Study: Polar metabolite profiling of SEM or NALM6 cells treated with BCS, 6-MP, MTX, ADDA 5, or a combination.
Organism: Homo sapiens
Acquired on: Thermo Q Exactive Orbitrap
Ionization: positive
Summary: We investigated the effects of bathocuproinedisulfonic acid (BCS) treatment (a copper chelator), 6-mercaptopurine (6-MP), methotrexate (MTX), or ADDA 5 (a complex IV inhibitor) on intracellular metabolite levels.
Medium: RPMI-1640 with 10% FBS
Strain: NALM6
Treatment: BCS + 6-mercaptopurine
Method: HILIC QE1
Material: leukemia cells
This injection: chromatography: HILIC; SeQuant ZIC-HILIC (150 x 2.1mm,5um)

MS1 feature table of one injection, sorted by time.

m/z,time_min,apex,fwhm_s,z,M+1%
109.063,0.66,7.4e4,12,-,-
156.065,0.66,7.0e4,40,-,-
214.090,0.66,6.4e4,41,-,-
219.174,0.66,4.1e4,18,-,-
359.371,0.69,2.3e5,53,-,-
738.548,0.69,1.6e5,9,-,-
534.296,0.69,1.4e5,10,-,-
512.285,0.69,9.4e4,12,-,-
146.980,0.69,9.3e4,54,-,-
399.394,0.69,7.5e4,16,-,-
245.072,0.69,6.2e4,16,-,-
363.160,0.69,5.7e4,9,-,-
184.133,0.69,5.3e4,25,-,-
156.102,0.69,4.9e4,19,-,-
205.060,0.69,4.6e4,15,-,-
188.128,0.69,4.5e4,21,-,-
300.216,0.69,4.4e4,7,-,-
397.378,0.69,4.2e4,15,-,-
166.086,0.69,4.2e4,22,-,-
111.091,0.71,7.8e5,30,-,-
681.482,0.71,2.6e5,10,1,34
140.126,0.71,8.2e4,31,-,-
234.917,0.71,7.5e4,92,-,-
427.166,0.71,6.1e4,37,-,-
216.086,0.71,5.0e4,16,-,-
425.409,0.71,4.7e4,7,-,-
97.991,0.71,4.4e4,7,-,-
128.953,0.74,5.0e5,32,-,-
119.081,0.74,6.5e4,12,-,-
270.242,0.76,5.8e4,18,-,-
176.082,0.76,5.4e4,30,-,-
80.049,0.79,6.9e4,12,-,-
72.044,0.79,5.2e4,13,-,-
289.248,0.79,4.7e4,29,-,-
123.100,0.81,5.6e4,6,-,-
163.133,0.81,4.4e4,28,-,-
97.039,0.84,1.2e5,28,-,-
139.098,0.84,7.1e4,28,-,-
88.021,0.84,5.6e4,7,-,-
124.077,0.86,1.5e5,7,-,-
139.086,0.86,5.5e4,17,-,-
432.387,0.86,5.3e4,15,-,-
708.511,0.89,8.3e5,12,-,-
533.292,0.89,3.3e5,12,-,-
764.572,0.89,1.9e5,13,-,-
236.110,0.89,1.1e5,25,-,-
397.378,0.89,5.8e4,9,-,-
551.170,0.89,5.8e4,33,-,-
468.241,0.89,5.8e4,14,-,-
255.111,0.89,5.5e4,10,-,-
243.057,0.89,5.2e4,7,-,-
124.096,0.91,2.8e5,4,-,-
314.195,0.91,7.3e4,7,-,-
329.113,0.91,5.0e4,12,-,-
760.583,0.94,2.2e5,12,-,-
788.614,0.94,1.2e5,12,-,-
484.253,0.94,7.4e4,22,-,-
109.101,0.94,6.5e4,9,-,-
396.998,0.94,5.1e4,19,-,-
151.021,0.94,4.2e4,24,-,-
135.055,0.96,7.2e4,27,-,-
439.223,0.96,5.8e4,15,-,-
237.169,0.96,4.7e4,21,-,-
130.097,0.99,5.0e4,14,-,-
100.050,0.99,4.2e4,13,-,-
124.106,1.01,1.2e5,21,-,-
161.071,1.01,8.3e4,68,-,-
152.082,1.01,7.0e4,59,-,-
123.100,1.01,5.8e4,17,-,-
136.050,1.04,7.0e4,41,-,-
179.060,1.04,6.2e4,37,-,-
185.055,1.04,4.2e4,14,-,-
453.256,1.06,1.4e5,6,-,-
109.063,1.06,9.7e4,28,-,-
150.102,1.06,9.3e4,59,-,-
178.050,1.06,7.5e4,24,-,-
278.247,1.06,7.3e4,11,-,-
449.366,1.06,6.5e4,19,-,-
196.133,1.06,6.4e4,16,-,-
145.097,1.06,5.7e4,40,-,-
123.091,1.06,5.6e4,9,-,-
399.250,1.06,5.0e4,27,-,-
169.133,1.06,4.8e4,21,-,-
227.175,1.06,4.6e4,13,-,-
737.545,1.09,7.4e5,7,-,-
722.509,1.09,6.0e5,20,-,-
709.514,1.09,4.3e5,30,1,31
254.120,1.09,3.3e5,22,-,-
144.982,1.09,1.8e5,92,-,-
286.248,1.09,1.5e5,11,-,-
104.107,1.09,1.5e5,10,-,-
534.295,1.09,1.5e5,20,-,-
138.091,1.09,1.5e5,66,-,-
385.203,1.09,1.2e5,28,-,-
101.066,1.09,1.1e5,26,-,-
119.081,1.09,1.1e5,19,-,-
152.047,1.09,1.1e5,15,-,-
421.129,1.09,9.8e4,20,-,-
260.185,1.09,9.5e4,67,-,-
91.723,1.09,8.9e4,13,-,-
176.139,1.09,7.7e4,39,-,-
184.006,1.09,7.5e4,26,-,-
143.081,1.09,7.5e4,8,-,-
133.060,1.09,7.5e4,53,-,-
142.122,1.09,7.3e4,74,-,-
220.119,1.09,7.2e4,16,-,-
372.237,1.09,7.1e4,22,-,-
169.060,1.09,7.1e4,75,-,-
130.061,1.09,6.9e4,14,-,-
339.160,1.09,6.8e4,10,-,-
115.087,1.09,6.7e4,16,-,-
187.180,1.09,6.1e4,18,-,-
198.017,1.09,5.7e4,16,-,-
124.021,1.09,5.2e4,26,-,-
169.072,1.09,5.0e4,14,-,-
109.076,1.09,4.9e4,13,-,-
192.076,1.09,4.2e4,16,-,-
113.034,1.12,5.6e4,50,-,-
111.066,1.17,6.9e5,24,-,-
112.050,1.17,6.5e5,24,-,-
124.049,1.17,5.7e5,15,-,-
98.047,1.17,1.8e5,15,-,-
124.100,1.17,1.8e5,17,-,-
124.103,1.17,1.5e5,14,-,-
98.074,1.17,1.1e5,31,-,-
124.066,1.17,1.0e5,29,-,-
146.056,1.17,7.8e4,44,-,-
182.165,1.17,5.1e4,16,-,-
166.108,1.20,3.5e5,24,-,-
84.055,1.20,1.2e5,23,-,-
191.164,1.20,6.4e4,36,-,-
180.065,1.23,6.4e4,54,-,-
315.174,1.23,5.4e4,13,-,-
167.038,1.23,4.7e4,18,-,-
239.012,1.25,7.7e4,21,-,-
79.021,1.25,7.2e4,24,-,-
168.011,1.25,5.5e4,18,-,-
136.076,1.28,7.6e4,34,-,-
90.055,1.28,6.5e4,37,-,-
145.133,1.28,5.9e4,10,-,-
213.098,1.28,5.4e4,23,-,-
72.068,1.31,7.5e5,26,-,-
139.074,1.31,7.5e5,7,-,-
114.066,1.31,7.2e5,47,-,-
124.050,1.31,6.2e5,34,-,-
82.052,1.31,4.6e5,7,-,-
167.092,1.31,4.4e5,24,-,-
149.082,1.31,3.7e5,24,-,-
161.082,1.31,2.2e5,84,-,-
98.047,1.31,2.0e5,7,-,-
181.108,1.31,1.6e5,23,-,-
165.077,1.31,1.3e5,32,-,-
97.063,1.31,1.2e5,18,-,-
181.060,1.31,9.1e4,24,-,-
149.094,1.31,9.1e4,23,-,-
197.122,1.31,9.0e4,10,-,-
156.102,1.31,8.1e4,41,-,-
186.076,1.31,6.5e4,7,-,-
144.076,1.31,5.7e4,37,-,-
206.067,1.31,4.5e4,21,-,-
237.169,1.34,5.8e4,31,-,-
242.174,1.39,9.6e4,20,-,-
84.064,1.39,8.7e4,58,-,-
244.154,1.39,5.7e4,26,-,-
128.118,1.39,5.5e4,11,-,-
468.241,1.39,5.4e4,16,-,-
82.052,1.42,4.9e5,8,-,-
124.096,1.42,4.4e5,28,-,-
141.065,1.42,2.2e5,60,-,-
428.384,1.42,1.6e5,42,-,-
141.138,1.42,1.1e5,95,-,-
96.055,1.42,1.1e5,24,-,-
507.259,1.42,1.1e5,38,-,-
71.060,1.42,1.0e5,15,-,-
116.082,1.42,9.4e4,31,-,-
764.572,1.42,9.2e4,7,-,-
200.128,1.42,8.8e4,31,-,-
503.230,1.42,8.4e4,20,-,-
156.990,1.42,7.9e4,28,-,-
248.091,1.42,7.7e4,28,-,-
210.196,1.42,7.2e4,56,-,-
152.070,1.42,6.1e4,24,-,-
155.106,1.42,5.9e4,20,-,-
88.021,1.42,5.9e4,37,-,-
96.044,1.42,5.0e4,16,-,-
168.029,1.42,4.4e4,21,-,-
125.093,1.45,2.4e5,11,-,-
124.101,1.45,1.5e5,10,-,-
132.102,1.45,8.6e4,56,-,-
256.227,1.45,5.5e4,7,-,-
124.074,1.47,1.6e5,8,-,-
117.138,1.47,7.4e4,31,-,-
164.082,1.47,6.0e4,31,-,-
161.096,1.47,5.6e4,16,-,-
309.227,1.55,1.1e5,28,-,-
124.106,1.55,1.0e5,21,-,-
124.066,1.55,1.0e5,11,-,-
525.280,1.58,1.0e5,24,-,-
129.066,1.58,9.7e4,34,-,-
485.219,1.58,9.1e4,21,-,-
118.122,1.58,8.1e4,29,-,-
313.143,1.58,7.3e4,28,-,-
244.932,1.58,5.7e4,10,-,-
399.346,1.58,5.6e4,42,-,-
89.034,1.58,4.6e4,10,-,-
435.219,1.61,3.2e5,36,-,-
519.259,1.61,1.4e5,34,-,-
250.177,1.61,1.3e5,28,-,-
170.117,1.61,1.2e5,50,-,-
128.107,1.61,1.1e5,34,-,-
549.231,1.61,1.0e5,26,-,-
328.175,1.61,8.3e4,36,-,-
595.243,1.61,8.2e4,26,-,-
188.128,1.61,7.9e4,37,-,-
245.072,1.61,7.1e4,39,-,-
308.167,1.61,6.1e4,26,-,-
214.143,1.61,4.4e4,16,-,-
521.196,1.66,1.4e5,23,-,-
115.086,1.66,8.7e4,15,-,-
128.082,1.66,8.2e4,28,-,-
146.980,1.66,7.1e4,15,-,-
429.387,1.66,5.3e4,23,-,-
113.034,1.66,5.1e4,8,-,-
151.050,1.69,7.4e4,16,-,-
170.096,1.69,6.6e4,37,-,-
127.086,1.72,5.7e4,47,-,-
75.055,1.74,8.9e5,47,-,-
72.068,1.74,5.6e5,13,-,-
518.256,1.74,4.3e5,21,-,-
203.062,1.74,3.9e5,66,-,-
294.115,1.74,3.8e5,58,-,-
448.363,1.74,2.6e5,21,-,-
120.065,1.74,2.4e5,42,-,-
461.358,1.74,2.2e5,21,-,-
452.246,1.74,1.6e5,20,-,-
354.227,1.74,1.4e5,37,-,-
158.117,1.74,1.2e5,31,-,-
329.112,1.74,1.1e5,33,-,-
343.147,1.74,1.0e5,13,-,-
192.138,1.74,9.7e4,49,-,-
396.162,1.74,9.2e4,61,-,-
315.174,1.74,8.9e4,16,-,-
274.274,1.74,7.1e4,7,-,-
123.091,1.74,7.1e4,24,-,-
111.091,1.77,8.6e5,61,-,-
312.114,1.77,6.9e5,44,1,19
247.088,1.77,5.7e5,31,-,-
444.379,1.77,4.4e5,26,1,24
113.107,1.77,4.3e5,44,-,-
195.122,1.77,3.9e5,26,-,-
438.220,1.77,3.7e5,23,-,-
350.157,1.77,3.2e5,28,-,-
431.384,1.77,2.7e5,29,-,-
100.112,1.77,2.6e5,29,-,-
271.095,1.77,2.6e5,23,-,-
178.122,1.77,2.5e5,32,-,-
330.336,1.77,2.4e5,16,-,-
370.167,1.77,2.1e5,15,-,-
212.212,1.77,2.1e5,28,-,-
282.132,1.77,1.9e5,49,-,-
157.133,1.77,1.7e5,69,-,-
386.162,1.77,1.7e5,23,-,-
453.256,1.77,1.6e5,28,-,-
312.125,1.77,1.5e5,24,-,-
299.073,1.77,1.4e5,20,-,-
421.335,1.77,1.4e5,37,-,-
305.141,1.77,1.2e5,41,-,-
266.172,1.77,1.1e5,8,-,-
237.196,1.77,1.1e5,42,-,-
290.268,1.77,1.1e5,31,-,-
399.394,1.77,1.0e5,21,-,-
512.284,1.77,1.0e5,18,-,-
142.061,1.77,9.5e4,46,-,-
270.115,1.77,9.4e4,15,-,-
298.127,1.77,9.0e4,82,-,-
151.021,1.77,8.9e4,29,-,-
150.018,1.77,8.9e4,56,-,-
314.196,1.77,8.4e4,36,-,-
175.123,1.77,8.2e4,13,-,-
82.048,1.77,6.9e4,10,-,-
182.190,1.77,6.8e4,36,-,-
329.004,1.77,5.6e4,7,-,-
101.071,1.80,5.6e5,49,-,-
124.124,1.80,5.3e5,10,-,-
396.199,1.80,4.6e5,26,-,-
124.051,1.80,4.0e5,19,-,-
267.083,1.80,2.4e5,41,-,-
117.066,1.80,2.4e5,42,-,-
147.091,1.80,1.8e5,26,-,-
354.152,1.80,1.3e5,20,-,-
421.128,1.80,1.1e5,31,-,-
242.175,1.80,8.5e4,16,-,-
537.191,1.82,5.4e5,13,1,30
328.109,1.82,4.9e5,31,-,-
419.113,1.82,2.2e5,39,-,-
412.389,1.82,1.9e5,36,-,-
282.115,1.82,1.7e5,15,-,-
273.253,1.82,1.5e5,16,-,-
436.342,1.82,1.5e5,10,-,-
368.167,1.82,1.5e5,39,-,-
144.076,1.82,1.3e5,18,-,-
374.362,1.82,1.2e5,24,-,-
175.148,1.82,1.1e5,41,-,-
151.096,1.82,1.1e5,21,-,-
314.341,1.82,9.2e4,8,-,-
145.170,1.82,8.7e4,18,-,-
194.117,1.82,8.1e4,37,-,-
186.149,1.82,6.7e4,56,-,-
216.196,1.82,5.7e4,10,-,-
339.289,1.85,4.8e5,11,-,-
886.554,1.85,4.1e5,10,-,-
860.542,1.85,2.4e5,11,-,-
387.289,1.85,1.7e5,6,-,-
415.389,1.85,1.2e5,28,-,-
551.170,1.85,9.8e4,15,-,-
254.084,1.85,7.7e4,31,-,-
840.572,1.88,7.4e5,13,1,45
788.544,1.88,6.1e5,13,1,58
909.545,1.88,5.8e5,11,1,45
884.542,1.88,3.6e5,8,-,-
577.518,1.88,3.1e5,11,-,-
362.157,1.88,2.9e5,18,-,-
605.549,1.88,2.1e5,14,-,-
100.510,1.88,1.9e5,10,-,-
864.572,1.88,1.8e5,10,-,-
862.556,1.88,1.8e5,10,-,-
603.534,1.88,1.7e5,13,-,-
301.089,1.88,1.5e5,16,-,-
100.508,1.88,1.5e5,10,-,-
810.526,1.88,1.3e5,6,-,-
227.183,1.88,1.1e5,21,-,-
427.166,1.88,1.1e5,46,-,-
762.528,1.91,4.8e5,14,1,43
876.558,1.91,4.2e5,11,1,49
885.547,1.91,3.3e5,11,-,-
930.422,1.91,3.0e5,8,-,-
599.503,1.91,2.0e5,14,-,-
332.331,1.91,1.2e5,21,-,-
902.393,1.93,8.0e5,10,1,57
680.479,1.93,7.2e5,16,1,41
663.452,1.93,7.0e5,18,1,56
682.362,1.93,4.6e5,10,-,-
625.517,1.93,4.1e5,14,1,48
468.974,1.93,3.7e5,14,-,-
672.270,1.93,3.6e5,8,-,-
885.366,1.93,3.6e5,11,1,66
776.552,1.93,3.5e5,18,1,57
943.419,1.93,3.5e5,8,-,-
918.369,1.93,3.2e5,10,-,-
880.587,1.93,2.9e5,14,-,-
676.302,1.93,2.8e5,10,-,-
658.291,1.93,2.8e5,10,-,-
502.243,1.93,2.8e5,27,-,-
890.575,1.93,2.8e5,8,-,-
637.305,1.93,2.4e5,8,-,-
878.569,1.93,1.9e5,10,-,-
702.539,1.93,1.9e5,8,-,-
484.253,1.93,1.8e5,15,-,-
984.555,1.93,1.5e5,6,-,-
775.545,1.93,1.4e5,8,-,-
142.097,1.93,1.4e5,21,-,-
198.149,1.93,1.3e5,73,-,-
740.521,1.96,9.7e5,16,1,41
654.331,1.96,9.4e5,10,1,29
830.568,1.96,8.6e5,14,1,56
820.619,1.96,7.7e5,16,1,45
794.567,1.96,7.3e5,16,1,58
818.603,1.96,7.1e5,14,1,51
674.286,1.96,6.9e5,10,-,-
385.273,1.96,6.5e5,19,-,-
87.399,1.96,6.5e5,21,-,-
86.951,1.96,6.4e5,22,-,-
856.583,1.96,6.1e5,18,1,48
780.588,1.96,6.0e5,16,1,49
695.357,1.96,5.7e5,8,-,-
84.619,1.96,5.4e5,21,-,-
854.568,1.96,5.1e5,14,1,48
90.066,1.96,4.8e5,16,-,-
858.598,1.96,4.8e5,14,1,67
86.950,1.96,4.7e5,16,-,-
87.398,1.96,4.4e5,16,-,-
822.634,1.96,4.3e5,22,1,81
778.572,1.96,4.3e5,19,1,57
89.842,1.96,4.2e5,16,-,-
798.630,1.96,3.8e5,22,-,-
800.614,1.96,3.5e5,21,-,-
742.535,1.96,3.4e5,18,-,-
89.840,1.96,3.4e5,14,-,-
90.064,1.96,3.1e5,25,-,-
84.283,1.96,3.0e5,14,-,-
87.063,1.96,2.8e5,19,-,-
87.511,1.96,2.7e5,16,-,-
90.178,1.96,2.4e5,14,-,-
824.613,1.96,2.3e5,10,-,-
87.061,1.96,2.2e5,14,-,-
87.509,1.96,2.1e5,11,-,-
87.175,1.96,2.1e5,10,-,-
89.954,1.96,2.0e5,10,-,-
85.173,1.96,1.9e5,16,-,-
732.339,1.96,1.8e5,8,-,-
